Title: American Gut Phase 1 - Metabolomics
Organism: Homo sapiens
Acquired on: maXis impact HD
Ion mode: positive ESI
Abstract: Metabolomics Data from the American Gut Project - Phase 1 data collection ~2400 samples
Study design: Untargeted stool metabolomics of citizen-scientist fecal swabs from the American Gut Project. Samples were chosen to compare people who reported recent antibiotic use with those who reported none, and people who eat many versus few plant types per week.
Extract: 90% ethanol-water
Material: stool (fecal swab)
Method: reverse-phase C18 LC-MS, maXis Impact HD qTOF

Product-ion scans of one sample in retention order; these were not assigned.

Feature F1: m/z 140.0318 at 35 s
1) 79.021  6
2) 87.944  4
3) 94.026  5
4) 95.061  5
5) 96.046  7
6) 114.968  4
7) 115.073  5
8) 123.009  7
9) 125.963  7
10) 126.965  5
11) 128.041  6
12) 131.975  8
13) 140.034  100

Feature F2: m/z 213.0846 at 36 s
1) 80.047  8
2) 83.021  10
3) 116.072  9
4) 125.070  47
5) 141.983  8
6) 142.059  9
7) 153.069  19
8) 166.094  8
9) 187.970  9
10) 195.078  100
11) 196.085  12
12) 196.108  20
13) 199.064  8
14) 213.083  44

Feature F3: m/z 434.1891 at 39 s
1) 109.097  4
2) 127.085  10
3) 129.098  4
4) 169.097  12
5) 201.067  5
6) 201.116  5
7) 248.082  8
8) 257.129  5
9) 265.086  5
10) 284.111  6
11) 337.068  4
12) 347.144  6
13) 396.040  4
14) 434.190  100

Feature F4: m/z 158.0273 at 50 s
1) 84.041  4
2) 106.986  13
3) 108.958  6
4) 112.073  31
5) 113.066  7
6) 116.069  6
7) 117.981  5
8) 125.001  10
9) 128.072  6
10) 129.979  5
11) 140.074  4
12) 144.026  5
13) 152.997  4
14) 158.027  100

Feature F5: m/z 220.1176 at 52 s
1) 90.053  42
2) 100.037  6
3) 110.048  6
4) 116.039  6
5) 119.043  6
6) 124.074  19
7) 124.997  5
8) 154.952  7
9) 184.094  13
10) 202.106  17
11) 211.027  7
12) 214.932  6
13) 217.067  6
14) 220.119  100

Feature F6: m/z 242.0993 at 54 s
1) 116.068  5
2) 126.053  7
3) 127.049  12
4) 153.056  6
5) 157.873  11
6) 160.955  8
7) 175.122  8
8) 182.960  7
9) 232.058  6
10) 236.927  5
11) 242.102  100

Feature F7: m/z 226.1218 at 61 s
1) 87.043  7
2) 103.036  12
3) 107.068  6
4) 121.048  6
5) 133.085  6
6) 137.025  6
7) 163.094  51
8) 165.939  5
9) 181.097  13
10) 184.971  9
11) 191.089  17
12) 195.913  7
13) 209.100  100
14) 210.103  5

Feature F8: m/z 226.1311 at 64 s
1) 87.043  12
2) 89.058  16
3) 103.035  11
4) 107.068  6
5) 128.066  4
6) 163.097  61
7) 164.005  5
8) 164.094  5
9) 165.075  5
10) 190.042  5
11) 191.089  25
12) 209.102  100
13) 210.105  8

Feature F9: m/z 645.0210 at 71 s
1) 266.994  51
2) 358.906  45
3) 381.950  55
4) 390.045  45
5) 426.135  100
6) 459.966  51
7) 473.070  57
8) 474.068  49
9) 542.600  53
10) 549.367  64
11) 562.933  49
12) 563.940  51
13) 638.598  51
14) 643.017  57

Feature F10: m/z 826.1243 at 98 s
1) 188.069  18
2) 206.098  10
3) 269.000  9
4) 475.880  9
5) 507.040  9
6) 508.980  9
7) 540.016  23
8) 547.508  9
9) 567.369  11
10) 621.964  18
11) 622.027  100
12) 623.016  11
13) 650.897  10
14) 668.333  14

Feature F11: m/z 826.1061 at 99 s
1) 148.113  10
2) 188.070  30
3) 205.099  63
4) 245.934  14
5) 352.948  9
6) 393.897  14
7) 477.993  9
8) 483.889  10
9) 489.051  10
10) 540.003  28
11) 622.029  100
12) 623.030  29
13) 623.843  13
14) 718.686  9

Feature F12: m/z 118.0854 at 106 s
1) 94.035  10
2) 118.084  100

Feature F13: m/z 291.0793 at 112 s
1) 132.063  27
2) 151.029  25
3) 183.121  30
4) 185.025  28
5) 189.043  30
6) 190.034  22
7) 205.102  23
8) 228.912  25
9) 229.769  23
10) 251.080  37
11) 265.101  32
12) 273.138  24
13) 274.128  29
14) 289.092  100

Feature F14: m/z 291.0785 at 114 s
1) 107.086  7
2) 133.017  13
3) 189.041  9
4) 195.050  19
5) 205.040  9
6) 207.056  16
7) 214.942  7
8) 221.069  17
9) 229.076  7
10) 239.084  18
11) 251.077  15
12) 265.098  16
13) 289.087  50
14) 291.080  100

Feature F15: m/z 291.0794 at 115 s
1) 116.067  3
2) 133.019  9
3) 151.033  4
4) 158.062  4
5) 175.098  3
6) 177.047  7
7) 177.071  4
8) 195.052  9
9) 202.968  4
10) 221.067  9
11) 265.093  7
12) 266.096  3
13) 289.090  29
14) 291.079  100

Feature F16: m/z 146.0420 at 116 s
1) 83.033  3
2) 113.036  16
3) 114.968  3
4) 115.006  3
5) 117.039  5
6) 124.014  3
7) 126.043  26
8) 127.074  2
9) 133.009  2
10) 133.033  23
11) 135.054  3
12) 141.048  7
13) 142.040  12
14) 146.041  100

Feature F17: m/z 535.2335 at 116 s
1) 261.131  21
2) 297.091  100
3) 298.095  14

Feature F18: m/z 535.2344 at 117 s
1) 261.129  19
2) 262.137  4
3) 297.093  100
4) 298.094  17

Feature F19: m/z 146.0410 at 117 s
1) 82.005  5
2) 86.976  4
3) 104.031  4
4) 107.130  5
5) 113.035  17
6) 114.971  18
7) 124.029  8
8) 125.018  6
9) 126.045  39
10) 133.034  39
11) 135.050  12
12) 136.052  5
13) 142.036  10
14) 146.041  100

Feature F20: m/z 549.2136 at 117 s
1) 275.112  15
2) 297.093  100
3) 298.094  15

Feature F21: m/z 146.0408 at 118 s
1) 100.988  5
2) 113.034  9
3) 114.969  4
4) 117.038  8
5) 117.117  3
6) 120.028  4
7) 122.022  3
8) 122.040  4
9) 126.043  48
10) 133.033  21
11) 135.049  17
12) 137.014  4
13) 142.039  13
14) 146.041  100

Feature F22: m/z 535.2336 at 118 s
1) 261.129  15
2) 297.092  100
3) 298.096  12

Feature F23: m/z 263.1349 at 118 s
1) 261.130  100
2) 263.135  36

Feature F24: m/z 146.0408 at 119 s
1) 91.023  6
2) 100.027  4
3) 106.089  3
4) 113.035  8
5) 115.003  3
6) 117.040  9
7) 119.034  3
8) 122.019  4
9) 122.045  5
10) 126.044  46
11) 133.034  11
12) 135.048  13
13) 142.035  6
14) 146.041  100

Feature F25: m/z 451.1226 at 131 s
1) 116.077  7
2) 128.068  6
3) 166.981  6
4) 179.078  7
5) 199.053  6
6) 204.982  7
7) 256.158  7
8) 270.134  8
9) 331.186  9
10) 336.059  7
11) 407.062  7
12) 423.652  7
13) 429.041  6
14) 451.121  100

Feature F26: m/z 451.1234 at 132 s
1) 178.057  8
2) 191.003  9
3) 208.031  8
4) 212.086  8
5) 231.089  10
6) 244.000  9
7) 256.096  11
8) 315.076  8
9) 325.157  8
10) 331.176  24
11) 449.136  12
12) 449.203  20
13) 449.237  14
14) 451.120  100

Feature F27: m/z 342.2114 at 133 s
1) 87.040  67
2) 124.017  47
3) 147.067  39
4) 158.086  41
5) 177.109  43
6) 193.065  100
7) 200.989  42
8) 240.146  39
9) 283.183  63
10) 297.151  72
11) 298.139  46
12) 298.163  57
13) 321.115  72
14) 342.209  79

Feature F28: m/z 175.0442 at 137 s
1) 74.973  8
2) 80.002  8
3) 85.065  6
4) 86.971  7
5) 99.081  8
6) 111.018  7
7) 132.045  7
8) 133.033  14
9) 135.048  8
10) 146.040  15
11) 155.045  17
12) 158.995  9
13) 159.033  6
14) 175.045  100

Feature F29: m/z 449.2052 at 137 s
1) 121.088  52
2) 141.103  87
3) 171.119  52
4) 174.132  62
5) 199.107  54
6) 225.118  62
7) 231.119  51
8) 269.001  49
9) 278.092  51
10) 295.196  57
11) 346.180  100
12) 356.115  59
13) 405.224  75
14) 413.097  52

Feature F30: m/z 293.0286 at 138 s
1) 86.094  10
2) 163.038  21
3) 163.111  5
4) 165.042  7
5) 177.018  13
6) 191.034  19
7) 205.015  10
8) 210.765  5
9) 219.028  51
10) 220.030  20
11) 237.044  5
12) 247.027  10
13) 270.196  9
14) 293.027  100

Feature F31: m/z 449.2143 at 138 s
1) 133.094  6
2) 138.103  10
3) 141.107  5
4) 217.133  5
5) 223.127  5
6) 258.159  11
7) 277.122  7
8) 315.230  6
9) 345.217  7
10) 394.456  6
11) 399.042  5
12) 405.221  13
13) 406.046  7
14) 449.214  100

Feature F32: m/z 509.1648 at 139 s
1) 162.030  4
2) 221.048  4
3) 225.004  4
4) 247.147  4
5) 262.108  5
6) 277.107  5
7) 327.158  4
8) 327.197  12
9) 343.369  5
10) 349.189  4
11) 356.120  4
12) 391.194  5
13) 452.990  6
14) 509.164  100

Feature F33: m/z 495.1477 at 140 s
1) 110.065  3
2) 130.996  3
3) 239.079  5
4) 251.065  5
5) 292.132  4
6) 299.106  5
7) 358.156  4
8) 375.190  11
9) 410.227  4
10) 429.997  3
11) 452.293  4
12) 493.166  11
13) 493.221  6
14) 495.149  100

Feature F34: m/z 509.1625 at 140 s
1) 131.085  4
2) 133.088  4
3) 139.085  4
4) 327.203  9
5) 362.087  4
6) 381.111  4
7) 389.178  4
8) 391.091  4
9) 393.215  4
10) 394.219  5
11) 429.170  11
12) 491.208  5
13) 492.213  4
14) 509.162  100

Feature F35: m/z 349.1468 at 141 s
1) 114.063  8
2) 139.044  5
3) 157.090  5
4) 163.074  5
5) 217.106  5
6) 226.105  5
7) 230.123  5
8) 252.148  5
9) 261.131  29
10) 291.140  7
11) 302.113  5
12) 347.122  5
13) 347.167  20
14) 349.149  100

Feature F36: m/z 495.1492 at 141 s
1) 118.090  3
2) 193.107  3
3) 229.116  5
4) 247.165  3
5) 257.097  3
6) 307.969  3
7) 317.130  4
8) 341.083  3
9) 375.198  6
10) 458.074  3
11) 493.128  4
12) 493.202  4
13) 493.238  5
14) 495.150  100

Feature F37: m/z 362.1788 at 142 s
1) 171.087  5
2) 205.087  4
3) 260.012  5
4) 275.046  6
5) 275.107  5
6) 300.119  4
7) 301.069  6
8) 313.968  5
9) 319.136  17
10) 323.129  5
11) 338.001  5
12) 342.213  6
13) 352.039  5
14) 362.178  100

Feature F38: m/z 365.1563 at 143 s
1) 182.081  4
2) 363.163  28
3) 365.157  100

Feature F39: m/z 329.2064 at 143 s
1) 89.059  90
2) 90.062  5
3) 133.085  100
4) 134.089  9
5) 177.112  35
6) 178.115  4
7) 221.138  8
8) 239.148  8
9) 283.174  7
10) 327.201  90

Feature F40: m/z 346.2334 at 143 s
1) 89.059  41
2) 133.085  42
3) 177.112  22
4) 183.077  7
5) 221.137  4
6) 327.201  100
7) 328.204  30
8) 329.207  5
9) 344.226  6

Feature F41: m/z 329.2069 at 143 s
1) 89.059  85
2) 90.062  5
3) 133.085  100
4) 134.089  10
5) 177.112  44
6) 178.115  6
7) 221.137  9
8) 239.149  8
9) 283.175  7
10) 327.201  93
11) 329.207  4

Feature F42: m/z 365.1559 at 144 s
1) 305.157  12
2) 363.162  100
3) 365.159  14

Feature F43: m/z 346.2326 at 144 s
1) 89.059  44
2) 133.085  47
3) 134.089  5
4) 177.112  17
5) 183.077  14
6) 221.137  5
7) 283.173  4
8) 327.201  100
9) 328.204  30
10) 329.206  5
11) 344.228  4

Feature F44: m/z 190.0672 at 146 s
1) 100.987  1
2) 117.037  1
3) 126.043  6
4) 133.033  2
5) 135.047  4
6) 139.051  9
7) 145.015  2
8) 146.039  1
9) 148.055  6
10) 152.059  2
11) 161.064  26
12) 168.056  4
13) 181.036  2
14) 190.067  100

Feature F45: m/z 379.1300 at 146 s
1) 319.136  18
2) 377.141  100
3) 379.131  36

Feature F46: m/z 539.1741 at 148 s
1) 96.106  2
2) 192.010  2
3) 240.962  3
4) 244.011  2
5) 307.938  2
6) 325.093  3
7) 386.930  3
8) 419.221  10
9) 420.222  4
10) 515.955  2
11) 521.260  3
12) 536.231  3
13) 537.193  4
14) 539.174  100

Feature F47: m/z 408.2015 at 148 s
1) 119.049  8
2) 147.040  7
3) 159.080  13
4) 163.074  18
5) 171.035  10
6) 181.084  18
7) 189.089  9
8) 219.104  7
9) 219.134  7
10) 223.048  8
11) 349.087  7
12) 392.197  9
13) 406.206  100
14) 408.196  55

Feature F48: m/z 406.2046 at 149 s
1) 120.051  3
2) 123.042  5
3) 147.041  3
4) 161.068  3
5) 163.078  5
6) 175.076  4
7) 181.086  7
8) 193.101  2
9) 221.088  2
10) 257.188  3
11) 351.197  3
12) 365.103  3
13) 391.188  4
14) 406.205  100

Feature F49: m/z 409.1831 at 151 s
1) 123.043  2
2) 147.043  3
3) 163.073  3
4) 207.104  3
5) 275.114  2
6) 299.126  2
7) 317.132  2
8) 329.138  2
9) 363.160  2
10) 407.188  40
11) 409.183  100

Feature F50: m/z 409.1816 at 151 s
1) 349.183  10
2) 407.189  82
3) 409.184  100

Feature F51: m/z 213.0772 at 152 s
1) 116.961  7
2) 146.041  17
3) 147.037  49
4) 156.044  8
5) 160.048  10
6) 161.063  12
7) 167.995  9
8) 179.000  22
9) 182.058  13
10) 191.066  7
11) 205.015  11
12) 206.018  8
13) 211.056  8
14) 213.076  100

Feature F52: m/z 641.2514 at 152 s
1) 89.059  17
2) 133.085  22
3) 156.011  12
4) 177.112  9
5) 271.032  14
6) 371.227  100
7) 372.232  18

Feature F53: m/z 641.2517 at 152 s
1) 89.058  13
2) 133.085  18
3) 156.011  9
4) 177.112  10
5) 271.032  12
6) 371.227  100
7) 372.231  16

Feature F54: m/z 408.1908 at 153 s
1) 349.183  56
2) 350.186  8
3) 408.192  100

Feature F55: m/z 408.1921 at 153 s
1) 349.183  49
2) 350.187  9
3) 408.192  100

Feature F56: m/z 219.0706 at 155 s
1) 126.039  3
2) 139.050  6
3) 146.041  3
4) 148.058  10
5) 161.064  8
6) 168.054  16
7) 181.067  6
8) 189.049  2
9) 190.067  31
10) 191.072  5
11) 195.058  4
12) 207.025  3
13) 207.050  5
14) 219.070  100

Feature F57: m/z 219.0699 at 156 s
1) 83.021  6
2) 94.073  6
3) 136.925  7
4) 139.051  10
5) 147.039  8
6) 152.053  7
7) 161.065  8
8) 165.092  6
9) 168.058  17
10) 175.044  7
11) 180.958  6
12) 181.060  13
13) 190.071  36
14) 219.071  100

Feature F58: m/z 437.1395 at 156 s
1) 195.058  5
2) 207.041  4
3) 221.067  6
4) 233.072  6
5) 349.176  6
6) 379.132  8
7) 393.146  4
8) 418.863  5
9) 421.180  5
10) 435.159  4
11) 435.220  90
12) 437.137  100

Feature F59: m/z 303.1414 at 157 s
1) 99.079  3
2) 132.082  4
3) 146.950  3
4) 159.092  5
5) 185.119  4
6) 188.064  5
7) 227.070  3
8) 245.039  3
9) 245.136  6
10) 245.840  3
11) 246.144  4
12) 285.071  5
13) 285.123  3
14) 303.141  100

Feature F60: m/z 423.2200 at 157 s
1) 363.162  21
2) 421.168  100
3) 423.223  20
